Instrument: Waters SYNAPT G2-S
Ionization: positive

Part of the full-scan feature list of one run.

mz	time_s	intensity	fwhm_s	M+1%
287.091	34	3.1e3	5	-
271.060	35	4.9e5	3	12
232.135	35	4.6e3	3	-
293.042	35	3.9e3	5	-
209.153	35	3.2e3	8	-
216.138	37	3.0e5	4	12
201.115	37	8.0e4	6	-
202.121	37	2.5e4	4	-
257.080	37	1.3e4	6	-
145.088	37	9.5e3	3	-
214.123	37	8.1e3	3	-
188.107	37	6.2e3	7	14
167.107	37	4.0e3	3	-
139.039	37	2.4e3	4	-
204.138	37	2.4e3	3	-
285.075	38	3.9e4	4	14
313.070	38	9.7e3	4	-
225.054	38	5.9e3	4	-
237.055	38	3.6e3	5	-
255.065	39	1.1e6	3	13
234.149	39	1.2e5	4	12
323.058	39	3.0e4	3	-
190.122	39	2.6e4	4	-
243.101	39	2.3e4	4	-
123.044	39	2.2e4	4	9
175.148	39	1.7e4	4	15
211.169	39	1.2e4	4	-
335.021	39	1.1e4	4	-
121.101	39	1.1e4	4	6
193.158	39	1.1e4	4	14
133.065	39	8.3e3	4	-
199.075	39	8.1e3	4	-
107.049	39	6.7e3	4	-
227.070	39	6.4e3	4	-
251.162	39	4.7e3	4	-
105.070	39	4.4e3	5	-
119.085	39	4.2e3	5	-
176.107	39	3.8e3	5	-
192.139	39	3.5e3	5	-
277.046	39	3.1e3	4	-
148.075	39	3.0e3	4	-
152.062	39	2.9e3	6	-
230.118	40	8.1e3	4	-
173.132	40	4.8e3	4	-
301.070	40	4.1e3	6	-
191.143	40	3.5e3	4	-
112.075	40	3.1e3	5	-
249.147	40	2.9e3	4	-
486.502	40	2.7e3	4	-
165.055	40	2.6e3	4	-
271.060	41	1.2e5	4	13
174.091	41	1.2e4	4	12
173.107	41	8.6e3	4	-
193.049	41	5.9e3	4	-
287.054	41	4.8e3	4	-
198.058	41	4.7e3	3	-
458.470	41	4.7e3	4	-
164.070	41	3.2e3	4	20
228.102	41	3.2e3	7	-
167.154	41	3.1e3	4	-
176.070	41	2.9e3	5	-
227.118	41	2.8e3	4	-
246.112	42	4.4e3	4	-
187.123	42	4.3e3	4	-
353.031	42	4.1e3	4	-
160.076	42	3.2e3	7	-
196.133	42	2.3e3	4	-
134.060	43	3.3e5	4	6
128.107	43	4.0e4	3	-
106.065	43	2.1e4	4	-
177.102	43	1.5e4	4	-
110.060	43	7.8e3	4	-
118.065	43	5.3e3	8	11
225.160	43	3.1e3	4	-
133.052	43	2.4e3	6	-
351.016	44	2.3e4	5	18
337.037	44	1.2e4	6	-
162.055	44	9.6e3	3	-
409.022	44	6.9e3	5	-
140.071	44	5.6e3	4	-
329.065	44	5.2e3	7	-
181.097	44	3.2e3	6	-
196.097	44	3.0e3	8	-
166.086	44	2.6e3	7	-
165.102	44	2.5e3	9	-
193.170	44	2.5e3	3	-
165.139	44	2.4e3	8	-
285.075	45	2.9e4	4	16
209.128	45	1.1e4	4	-
180.102	45	4.0e3	4	-
127.087	45	3.5e3	4	-
179.154	45	2.8e3	3	-
152.070	45	2.8e3	9	-
124.042	45	2.3e3	3	-
335.022	46	1.2e5	3	-
122.060	46	1.0e5	4	-
202.017	46	7.9e4	5	-
301.070	46	2.1e4	3	-
179.143	46	1.3e4	5	-
144.102	46	1.2e4	3	-
